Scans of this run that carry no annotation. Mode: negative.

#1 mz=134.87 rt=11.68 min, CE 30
pico 78.025 intens. 58
pico 113.960 intens. 61
pico 115.021 intens. 100

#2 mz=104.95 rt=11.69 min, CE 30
pico 59.498 intens. 80
pico 66.908 intens. 86
pico 76.958 intens. 100
pico 98.222 intens. 90

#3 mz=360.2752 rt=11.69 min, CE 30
pico 66.887 intens. 67
pico 90.069 intens. 61
pico 97.009 intens. 72
pico 112.985 intens. 100
pico 121.974 intens. 69
pico 241.795 intens. 69
pico 340.407 intens. 77

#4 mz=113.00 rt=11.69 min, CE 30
pico 68.995 intens. 100
pico 84.990 intens. 6
pico 112.999 intens. 3

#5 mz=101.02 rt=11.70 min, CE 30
pico 59.013 intens. 19
pico 61.988 intens. 22
pico 73.029 intens. 100
pico 95.114 intens. 18

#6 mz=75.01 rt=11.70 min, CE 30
pico 50.827 intens. 1
pico 72.992 intens. 4
pico 75.008 intens. 100

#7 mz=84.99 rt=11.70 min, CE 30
pico 50.149 intens. 65
pico 50.432 intens. 65
pico 54.776 intens. 61
pico 59.479 intens. 64
pico 60.766 intens. 65
pico 76.958 intens. 72
pico 84.990 intens. 100

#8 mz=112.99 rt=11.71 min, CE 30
pico 68.995 intens. 100
pico 84.990 intens. 4

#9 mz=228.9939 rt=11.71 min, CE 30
pico 68.995 intens. 9
pico 112.985 intens. 100
pico 132.982 intens. 3
pico 132.992 intens. 8
pico 182.989 intens. 38
pico 211.134 intens. 6

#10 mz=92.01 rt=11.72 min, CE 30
pico 65.014 intens. 100
pico 72.001 intens. 13

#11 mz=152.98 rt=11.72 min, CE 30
pico 100.008 intens. 7
pico 108.989 intens. 100
pico 109.029 intens. 18
pico 112.985 intens. 12
pico 113.047 intens. 7
pico 152.979 intens. 13

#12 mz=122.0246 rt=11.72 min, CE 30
pico 61.988 intens. 26
pico 94.980 intens. 100
pico 95.013 intens. 36
pico 122.025 intens. 85

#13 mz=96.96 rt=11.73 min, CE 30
pico 78.958 intens. 100
pico 96.960 intens. 40

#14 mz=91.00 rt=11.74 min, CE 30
pico 66.189 intens. 79
pico 66.338 intens. 88
pico 80.092 intens. 100
pico 86.571 intens. 86

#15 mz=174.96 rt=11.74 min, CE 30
pico 118.966 intens. 11
pico 146.961 intens. 100
pico 147.965 intens. 2
pico 174.956 intens. 10

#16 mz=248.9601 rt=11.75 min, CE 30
pico 112.986 intens. 100
pico 154.974 intens. 3

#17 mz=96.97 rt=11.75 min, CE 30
pico 78.958 intens. 100
pico 96.969 intens. 20

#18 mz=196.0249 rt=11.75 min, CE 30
pico 112.986 intens. 54
pico 128.035 intens. 25
pico 130.993 intens. 61
pico 152.905 intens. 25
pico 158.897 intens. 11
pico 179.999 intens. 11
pico 181.002 intens. 100
pico 196.026 intens. 61

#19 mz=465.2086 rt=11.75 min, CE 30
pico 112.985 intens. 100
pico 329.234 intens. 67
pico 347.662 intens. 10
pico 351.214 intens. 87

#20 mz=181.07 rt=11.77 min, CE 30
pico 68.995 intens. 8
pico 71.013 intens. 2
pico 86.986 intens. 12
pico 89.024 intens. 2
pico 92.920 intens. 2
pico 112.986 intens. 100
pico 113.989 intens. 3
pico 136.983 intens. 4
pico 181.072 intens. 8

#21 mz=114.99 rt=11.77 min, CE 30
pico 68.995 intens. 100
pico 69.998 intens. 16
pico 72.045 intens. 10

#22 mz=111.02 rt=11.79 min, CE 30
pico 59.013 intens. 100
pico 65.001 intens. 5
pico 105.101 intens. 4
pico 111.020 intens. 35

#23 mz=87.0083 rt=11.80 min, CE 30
pico 59.612 intens. 4
pico 65.330 intens. 5
pico 66.377 intens. 5
pico 87.008 intens. 100

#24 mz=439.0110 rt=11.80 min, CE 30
pico 59.019 intens. 6
pico 151.100 intens. 6
pico 154.947 intens. 100
pico 172.957 intens. 7
pico 200.041 intens. 6
pico 426.258 intens. 6

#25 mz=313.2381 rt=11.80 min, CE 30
pico 68.038 intens. 5
pico 96.070 intens. 5
pico 174.956 intens. 6
pico 176.961 intens. 7
pico 313.240 intens. 100

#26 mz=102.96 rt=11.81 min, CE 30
pico 57.034 intens. 20
pico 59.013 intens. 32
pico 74.961 intens. 100
pico 101.131 intens. 20
pico 102.957 intens. 25

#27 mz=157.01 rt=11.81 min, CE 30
pico 89.024 intens. 100

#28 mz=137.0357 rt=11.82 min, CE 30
pico 63.005 intens. 100
pico 69.009 intens. 19
pico 86.986 intens. 15
pico 91.000 intens. 22
pico 92.920 intens. 35
pico 93.034 intens. 81
pico 137.035 intens. 74

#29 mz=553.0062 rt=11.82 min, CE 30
pico 68.995 intens. 18
pico 112.986 intens. 100
pico 273.291 intens. 8
pico 532.458 intens. 8

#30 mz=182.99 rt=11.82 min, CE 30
pico 68.995 intens. 27
pico 112.985 intens. 100
pico 113.989 intens. 3

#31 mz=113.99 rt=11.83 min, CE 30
pico 68.995 intens. 100
pico 69.998 intens. 2
pico 84.990 intens. 6

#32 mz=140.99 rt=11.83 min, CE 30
pico 51.210 intens. 15
pico 60.643 intens. 14
pico 72.992 intens. 100
pico 75.661 intens. 15
pico 77.552 intens. 16
pico 90.190 intens. 15
pico 97.029 intens. 15
pico 123.223 intens. 16

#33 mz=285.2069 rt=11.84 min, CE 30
pico 61.525 intens. 4
pico 72.210 intens. 3
pico 83.812 intens. 4
pico 153.398 intens. 4
pico 243.529 intens. 4
pico 267.197 intens. 6
pico 285.207 intens. 100

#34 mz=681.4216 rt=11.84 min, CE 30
pico 59.013 intens. 25
pico 71.013 intens. 100
pico 73.029 intens. 37
pico 85.029 intens. 35
pico 87.008 intens. 45
pico 101.024 intens. 90
pico 113.024 intens. 66
pico 159.030 intens. 24
pico 161.045 intens. 88
pico 635.418 intens. 49

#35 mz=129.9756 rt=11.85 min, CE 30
pico 61.988 intens. 100
pico 84.985 intens. 4
pico 85.029 intens. 3
pico 87.045 intens. 3
pico 102.988 intens. 3

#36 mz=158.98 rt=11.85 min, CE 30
pico 99.008 intens. 2
pico 102.989 intens. 23
pico 103.989 intens. 3
pico 130.983 intens. 100
pico 131.985 intens. 11
pico 135.883 intens. 2
pico 152.936 intens. 2

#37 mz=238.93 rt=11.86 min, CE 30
pico 102.957 intens. 100
pico 112.986 intens. 4
pico 158.925 intens. 11
pico 178.839 intens. 2

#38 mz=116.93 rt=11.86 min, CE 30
pico 59.013 intens. 1
pico 73.029 intens. 15
pico 75.008 intens. 2
pico 99.008 intens. 1
pico 99.926 intens. 13
pico 116.928 intens. 100

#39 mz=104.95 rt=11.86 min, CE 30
pico 74.024 intens. 71
pico 76.082 intens. 59
pico 76.959 intens. 100

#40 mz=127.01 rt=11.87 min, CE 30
pico 54.935 intens. 8
pico 82.989 intens. 100
pico 83.050 intens. 8
pico 98.984 intens. 8
pico 101.910 intens. 8

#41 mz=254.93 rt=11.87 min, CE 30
pico 53.936 intens. 6
pico 78.958 intens. 51
pico 112.986 intens. 9
pico 139.857 intens. 6
pico 186.927 intens. 26
pico 186.939 intens. 100
pico 187.134 intens. 22
pico 193.160 intens. 6

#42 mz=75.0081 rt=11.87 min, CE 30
pico 75.008 intens. 100

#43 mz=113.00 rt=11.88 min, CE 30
pico 68.995 intens. 100
pico 84.990 intens. 6

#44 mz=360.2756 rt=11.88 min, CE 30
pico 92.110 intens. 80
pico 133.900 intens. 55
pico 203.204 intens. 61
pico 251.890 intens. 67
pico 293.179 intens. 100

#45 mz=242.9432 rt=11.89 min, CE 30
pico 146.961 intens. 82
pico 174.956 intens. 100
pico 175.958 intens. 2
pico 225.149 intens. 3

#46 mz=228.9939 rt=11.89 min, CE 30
pico 68.995 intens. 10
pico 92.110 intens. 5
pico 112.985 intens. 100
pico 132.981 intens. 3
pico 132.992 intens. 3
pico 160.976 intens. 3
pico 161.082 intens. 2
pico 182.989 intens. 31
pico 211.135 intens. 2

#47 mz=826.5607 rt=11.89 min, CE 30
pico 279.233 intens. 100
pico 329.301 intens. 4
pico 336.677 intens. 4
pico 647.743 intens. 3

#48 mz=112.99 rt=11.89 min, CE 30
pico 68.995 intens. 100
pico 84.990 intens. 7

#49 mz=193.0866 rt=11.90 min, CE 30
pico 66.893 intens. 3
pico 73.982 intens. 4
pico 90.933 intens. 26
pico 102.948 intens. 6
pico 121.090 intens. 4
pico 193.087 intens. 100

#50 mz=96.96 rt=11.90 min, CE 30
pico 78.958 intens. 100
pico 96.960 intens. 40

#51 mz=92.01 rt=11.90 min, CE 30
pico 52.985 intens. 17
pico 54.900 intens. 16
pico 65.014 intens. 100
pico 66.009 intens. 17

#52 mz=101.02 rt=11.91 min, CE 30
pico 55.018 intens. 15
pico 57.034 intens. 30
pico 61.077 intens. 15
pico 73.029 intens. 100
pico 82.867 intens. 17

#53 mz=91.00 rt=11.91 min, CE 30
pico 52.760 intens. 88
pico 61.982 intens. 81
pico 64.372 intens. 87
pico 74.941 intens. 86
pico 76.147 intens. 100

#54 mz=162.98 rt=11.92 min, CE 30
pico 64.016 intens. 3
pico 64.020 intens. 3
pico 94.995 intens. 4
pico 118.993 intens. 100
pico 147.044 intens. 3

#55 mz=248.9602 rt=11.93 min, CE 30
pico 112.986 intens. 100
pico 154.974 intens. 4

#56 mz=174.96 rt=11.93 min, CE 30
pico 118.966 intens. 10
pico 146.961 intens. 100
pico 174.956 intens. 9

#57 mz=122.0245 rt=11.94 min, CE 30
pico 50.973 intens. 18
pico 78.060 intens. 19
pico 94.980 intens. 100
pico 95.013 intens. 28
pico 122.024 intens. 83

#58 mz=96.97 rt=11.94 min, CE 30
pico 78.958 intens. 100
pico 96.969 intens. 19

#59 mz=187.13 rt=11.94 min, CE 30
pico 58.975 intens. 5
pico 125.097 intens. 26
pico 141.129 intens. 100
pico 158.935 intens. 6

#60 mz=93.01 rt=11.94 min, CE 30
pico 57.429 intens. 54
pico 64.696 intens. 49
pico 65.014 intens. 100
pico 66.147 intens. 46
pico 66.582 intens. 48
pico 67.991 intens. 43
pico 76.555 intens. 52

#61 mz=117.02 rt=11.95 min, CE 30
pico 59.013 intens. 9
pico 73.029 intens. 99
pico 99.008 intens. 8
pico 99.925 intens. 100
pico 117.020 intens. 31

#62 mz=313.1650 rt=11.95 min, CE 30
pico 76.991 intens. 72
pico 123.999 intens. 74
pico 134.047 intens. 85
pico 174.955 intens. 100
pico 212.862 intens. 74

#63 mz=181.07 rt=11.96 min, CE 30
pico 68.995 intens. 8
pico 71.013 intens. 3
pico 86.986 intens. 12
pico 89.024 intens. 2
pico 101.024 intens. 2
pico 112.986 intens. 100
pico 113.989 intens. 3
pico 136.984 intens. 3
pico 181.072 intens. 7

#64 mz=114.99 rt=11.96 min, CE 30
pico 68.995 intens. 100
pico 69.998 intens. 44
pico 71.013 intens. 18
pico 71.049 intens. 19
pico 98.024 intens. 11

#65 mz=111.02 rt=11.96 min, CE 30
pico 59.013 intens. 100
pico 65.001 intens. 7
pico 98.004 intens. 3
pico 111.020 intens. 41

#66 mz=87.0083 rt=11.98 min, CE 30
pico 52.466 intens. 5
pico 53.192 intens. 4
pico 57.875 intens. 4
pico 66.250 intens. 4
pico 87.008 intens. 100

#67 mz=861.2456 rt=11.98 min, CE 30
pico 160.017 intens. 13
pico 175.040 intens. 100
pico 176.044 intens. 4
pico 193.051 intens. 14
pico 228.779 intens. 3
pico 244.830 intens. 3
pico 410.369 intens. 4
pico 707.362 intens. 3
pico 780.009 intens. 3
pico 794.197 intens. 3

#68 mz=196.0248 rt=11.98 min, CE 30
pico 56.911 intens. 10
pico 85.085 intens. 12
pico 112.985 intens. 39
pico 113.860 intens. 10
pico 128.035 intens. 41
pico 130.993 intens. 85
pico 152.905 intens. 13
pico 181.001 intens. 100
pico 196.026 intens. 69

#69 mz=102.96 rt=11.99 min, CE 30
pico 57.034 intens. 35
pico 59.013 intens. 32
pico 69.931 intens. 25
pico 74.961 intens. 100
pico 92.110 intens. 30

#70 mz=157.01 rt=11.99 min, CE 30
pico 89.024 intens. 100
pico 96.969 intens. 3

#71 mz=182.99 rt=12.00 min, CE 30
pico 68.995 intens. 25
pico 112.985 intens. 100
pico 113.989 intens. 3

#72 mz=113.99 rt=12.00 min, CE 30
pico 68.995 intens. 100
pico 84.990 intens. 6

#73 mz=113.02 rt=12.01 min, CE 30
pico 68.995 intens. 100
pico 84.990 intens. 6

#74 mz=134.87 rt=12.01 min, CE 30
pico 115.021 intens. 100

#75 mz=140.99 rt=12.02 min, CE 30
pico 72.993 intens. 100
pico 75.059 intens. 14
pico 89.111 intens. 16

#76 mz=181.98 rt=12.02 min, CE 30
pico 68.995 intens. 19
pico 86.986 intens. 6
pico 112.985 intens. 100
pico 113.989 intens. 3

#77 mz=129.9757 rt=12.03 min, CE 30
pico 61.988 intens. 100
pico 85.029 intens. 4
pico 87.045 intens. 3

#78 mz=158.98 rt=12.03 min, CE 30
pico 78.959 intens. 2
pico 102.988 intens. 31
pico 115.076 intens. 3
pico 130.984 intens. 100
pico 131.985 intens. 10
pico 158.979 intens. 2

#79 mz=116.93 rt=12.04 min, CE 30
pico 59.013 intens. 2
pico 59.915 intens. 1
pico 73.029 intens. 19
pico 74.024 intens. 1
pico 99.008 intens. 2
pico 99.926 intens. 14
pico 116.928 intens. 100

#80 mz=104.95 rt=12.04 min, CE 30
pico 52.300 intens. 83
pico 53.686 intens. 87
pico 57.158 intens. 78
pico 59.345 intens. 76
pico 69.430 intens. 83
pico 70.671 intens. 84
pico 76.958 intens. 100
pico 79.854 intens. 78
pico 96.217 intens. 93

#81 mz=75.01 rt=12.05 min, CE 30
pico 52.746 intens. 2
pico 70.580 intens. 2
pico 72.992 intens. 2
pico 75.008 intens. 100

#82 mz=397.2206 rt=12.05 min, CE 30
pico 56.046 intens. 9
pico 187.098 intens. 71
pico 210.167 intens. 9
pico 243.008 intens. 10
pico 311.223 intens. 47
pico 329.234 intens. 100
pico 351.214 intens. 19

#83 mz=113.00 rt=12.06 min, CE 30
pico 68.995 intens. 100
pico 84.990 intens. 5

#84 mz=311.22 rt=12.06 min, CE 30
pico 146.961 intens. 20
pico 174.956 intens. 100
pico 175.959 intens. 4
pico 293.212 intens. 3
pico 311.222 intens. 46

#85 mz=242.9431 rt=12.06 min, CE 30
pico 146.961 intens. 73
pico 174.956 intens. 100
pico 175.960 intens. 3

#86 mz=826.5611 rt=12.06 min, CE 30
pico 58.013 intens. 2
pico 101.031 intens. 2
pico 168.044 intens. 3
pico 279.233 intens. 100
pico 280.237 intens. 5
pico 341.299 intens. 2
pico 562.691 intens. 3

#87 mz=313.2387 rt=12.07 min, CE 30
pico 69.058 intens. 2
pico 74.881 intens. 2
pico 92.110 intens. 3
pico 109.912 intens. 3
pico 128.037 intens. 2
pico 295.229 intens. 4
pico 313.238 intens. 100

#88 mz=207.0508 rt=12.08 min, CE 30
pico 59.013 intens. 14
pico 71.013 intens. 4
pico 73.029 intens. 29
pico 89.024 intens. 3
pico 101.024 intens. 11
pico 131.035 intens. 2
pico 133.051 intens. 3
pico 139.001 intens. 3
pico 161.045 intens. 100
pico 162.050 intens. 3

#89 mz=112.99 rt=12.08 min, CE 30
pico 68.995 intens. 100
pico 84.990 intens. 5

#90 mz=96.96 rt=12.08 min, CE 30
pico 78.958 intens. 100
pico 96.960 intens. 41

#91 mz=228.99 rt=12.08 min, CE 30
pico 68.995 intens. 9
pico 84.120 intens. 2
pico 92.927 intens. 2
pico 112.986 intens. 100
pico 132.981 intens. 4
pico 132.992 intens. 3
pico 182.989 intens. 37

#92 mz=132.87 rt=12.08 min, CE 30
pico 68.995 intens. 4
pico 71.013 intens. 16
pico 96.969 intens. 6
pico 115.004 intens. 41
pico 132.868 intens. 100

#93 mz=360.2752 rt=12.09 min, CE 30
pico 53.797 intens. 82
pico 65.348 intens. 93
pico 126.614 intens. 100
pico 127.711 intens. 80
pico 173.412 intens. 91
pico 247.377 intens. 96

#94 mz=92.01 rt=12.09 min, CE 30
pico 63.005 intens. 36
pico 65.014 intens. 100
pico 84.094 intens. 18

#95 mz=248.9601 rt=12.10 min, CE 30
pico 112.985 intens. 100
pico 154.973 intens. 3

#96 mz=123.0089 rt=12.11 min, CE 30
pico 75.030 intens. 15
pico 80.974 intens. 19
pico 94.980 intens. 100
pico 95.013 intens. 35
pico 123.009 intens. 38

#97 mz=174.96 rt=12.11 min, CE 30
pico 118.966 intens. 10
pico 146.961 intens. 100
pico 147.965 intens. 2
pico 174.956 intens. 10

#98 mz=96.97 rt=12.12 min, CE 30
pico 78.958 intens. 100
pico 96.969 intens. 19

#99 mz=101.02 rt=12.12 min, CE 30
pico 55.018 intens. 46
pico 57.034 intens. 44
pico 59.013 intens. 56
pico 71.013 intens. 28
pico 73.029 intens. 100
pico 76.918 intens. 26
pico 76.922 intens. 28
pico 85.044 intens. 28

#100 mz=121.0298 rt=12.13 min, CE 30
pico 50.099 intens. 9
pico 51.672 intens. 10
pico 60.497 intens. 12
pico 61.987 intens. 14
pico 90.228 intens. 11
pico 94.029 intens. 13
pico 121.029 intens. 100

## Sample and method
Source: Zea mays
Instrument: Thermo Q Exactive Orbitrap
Run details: time: 16 days after pollination; treatment: control temperature (normal day / normal night); method: negative mode; material: Maize kernel; chromatography: Reversed phase; ACE Excel 2 C18-PFP (100 x 2.1mm, 2um)
Study: 2014 Biotron Experiment Metabolites
